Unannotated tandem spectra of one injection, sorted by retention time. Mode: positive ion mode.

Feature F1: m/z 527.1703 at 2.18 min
strong (>30%): 510.189 527.170
medium (5-30%): 457.154
weak (<5%): 59.062 133.087 184.073 185.072 186.082 321.021 327.193 328.214 397.057 453.129 454.124 471.105 471.141 473.386 510.410

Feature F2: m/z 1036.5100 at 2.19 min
strong (>30%): 531.273 548.298 1036.505
medium (5-30%): 533.286 547.270
weak (<5%): 263.129 307.123 397.201 411.172 489.215 506.356 532.305 569.221 570.237 585.432 873.392 940.287 976.612

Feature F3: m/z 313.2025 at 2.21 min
strong (>30%): 295.195
medium (5-30%): 91.055 149.023 205.090 313.206
weak (<5%): 239.076 277.212 283.121 295.259 296.224

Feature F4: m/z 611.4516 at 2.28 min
strong (>30%): 295.196 551.435 558.461 576.470 594.481
medium (5-30%): 277.216 278.221 279.232 280.235 296.230 313.235 355.216 404.360 524.371 540.449
weak (<5%): 313.208 314.240 575.465

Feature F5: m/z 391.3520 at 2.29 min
strong (>30%): 149.023 391.356
medium (5-30%): 59.062 167.033 279.159
weak (<5%): 57.072 71.088 113.133 121.029 261.149 331.154 356.288

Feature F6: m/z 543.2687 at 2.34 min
strong (>30%): 104.109 459.228 543.269
medium (5-30%): 59.064 240.101 321.244 329.207 330.214 472.421 490.444 503.252 506.296 506.352 506.375 526.408 526.438 541.614 541.660

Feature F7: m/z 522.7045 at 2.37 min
strong (>30%): 184.072 463.222 468.386 504.356 504.402
medium (5-30%): 59.061 104.110 341.303 403.218 406.377 459.220 469.411 486.410 487.358 504.440 505.418 505.439 521.153

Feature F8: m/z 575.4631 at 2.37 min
strong (>30%): 575.470
medium (5-30%): 149.022 205.084 279.159 280.161 521.439 539.448 546.343 557.456
weak (<5%): 150.025 206.090 279.229 373.321 389.329 403.343 425.354 461.350 546.367

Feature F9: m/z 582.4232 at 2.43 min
strong (>30%): 524.370
medium (5-30%): 184.073 506.360 582.424
weak (<5%): 104.107 300.289

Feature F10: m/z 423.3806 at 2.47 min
strong (>30%): 322.213
medium (5-30%): 321.210 363.240 382.237 405.377 423.377
weak (<5%): 149.030 282.166 311.265 323.235 340.219 365.279 382.272

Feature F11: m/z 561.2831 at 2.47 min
strong (>30%): 561.289
medium (5-30%): 59.063
weak (<5%): 281.175 441.169 457.331 501.333 520.258 525.460 543.392 543.462

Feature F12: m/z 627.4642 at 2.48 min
strong (>30%): 627.461
medium (5-30%): 610.512
weak (<5%): 59.063 97.081 104.107 219.169 301.138 344.207 345.215 347.224 361.252 567.245 567.339 574.492 586.398 591.380 592.445 592.478

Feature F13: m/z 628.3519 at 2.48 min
strong (>30%): 465.232 487.283 546.350 593.472 611.465 611.497
medium (5-30%): 133.089 295.223 305.231 305.245 313.236 346.028 415.255 557.451 568.322 575.467 587.507 592.403

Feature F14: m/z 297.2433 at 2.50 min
strong (>30%): 149.023 150.026 279.233 280.166
medium (5-30%): 95.088 205.085 206.090 261.217 297.242
weak (<5%): 67.057 69.073 81.070 121.101 127.116 135.119 247.244 256.258 279.159

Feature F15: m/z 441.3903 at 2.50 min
strong (>30%): 321.211
medium (5-30%): 381.234 405.373
weak (<5%): 322.212 339.221 423.383 441.392

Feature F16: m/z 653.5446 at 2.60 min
strong (>30%): 581.242 637.305
medium (5-30%): 525.180 653.544
weak (<5%): 59.063 337.024 393.086 469.116

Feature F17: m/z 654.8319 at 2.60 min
strong (>30%): 581.242 582.245 637.304 638.309
medium (5-30%): 337.023 525.179 526.184
weak (<5%): 393.086 394.090 469.115 470.120 654.833

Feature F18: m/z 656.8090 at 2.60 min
strong (>30%): 583.246 637.305 639.310 640.312
medium (5-30%): 527.187 581.238 582.243 584.249 638.310 654.331 656.808
weak (<5%): 337.024 338.025 339.028 393.080 394.085 525.180 526.188

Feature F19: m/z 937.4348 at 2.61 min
strong (>30%): 301.140 659.287 937.440
weak (<5%): 655.333

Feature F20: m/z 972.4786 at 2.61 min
strong (>30%): 637.304 654.331
medium (5-30%): 581.241 638.307 655.336 972.479
weak (<5%): 525.178 582.246

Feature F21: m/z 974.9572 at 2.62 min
strong (>30%): 637.304 659.286 974.958
medium (5-30%): 581.240 638.302 654.327 660.290 966.442
weak (<5%): 525.177 582.245 639.301 640.321 641.316 655.340 656.335 966.951

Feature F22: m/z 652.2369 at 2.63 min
strong (>30%): 635.288
medium (5-30%): 184.075 579.234
weak (<5%): 59.062 322.209 592.486 617.510 637.318 643.287

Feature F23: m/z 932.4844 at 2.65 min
strong (>30%): 637.305 654.332
medium (5-30%): 581.242 932.484
weak (<5%): 279.159 525.179

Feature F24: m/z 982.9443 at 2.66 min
strong (>30%): 637.304 675.263 982.939
medium (5-30%): 581.238 638.306 654.328 655.338 676.238 676.270
weak (<5%): 525.194 581.267 659.289 923.267 974.936

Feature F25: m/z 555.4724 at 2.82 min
strong (>30%): 555.472
medium (5-30%): 59.062
weak (<5%): 356.075 372.112 420.200 538.460 539.268

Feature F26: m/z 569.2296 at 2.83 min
strong (>30%): 569.229
medium (5-30%): 516.456 534.459 552.466
weak (<5%): 59.062 263.240 279.242 418.373 498.422 515.449 533.461 551.457 551.472 552.494

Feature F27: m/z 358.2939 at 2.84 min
strong (>30%): 358.295
medium (5-30%): 87.046 256.964 298.270 341.092
weak (<5%): 88.113 177.124 212.242 228.096 229.052 256.262 272.262 273.275 281.245 309.285 341.162 341.235 341.303

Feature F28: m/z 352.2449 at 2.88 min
strong (>30%): 74.097 352.246
medium (5-30%): 279.098 292.128 335.281
weak (<5%): 59.063 121.101

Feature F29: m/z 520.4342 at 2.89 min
strong (>30%): 503.408
medium (5-30%): 181.119 223.166 239.161 240.165 251.199 279.231 304.230 355.251 391.291 460.209 467.382 485.401 503.291 503.312
weak (<5%): 227.181 303.236 503.239

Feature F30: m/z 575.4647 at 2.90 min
strong (>30%): 575.463
medium (5-30%): 149.022 279.156 280.163 433.153 433.327 557.453
weak (<5%): 150.027 205.084 206.088 279.232 377.094 403.347 417.385 445.335 447.346 447.365 539.451

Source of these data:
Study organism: Homo sapiens
Neuropathy: Neuropathy
Clinical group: Diabetic
Method: reversed-phase LC-MS QTOF positive mode
Study: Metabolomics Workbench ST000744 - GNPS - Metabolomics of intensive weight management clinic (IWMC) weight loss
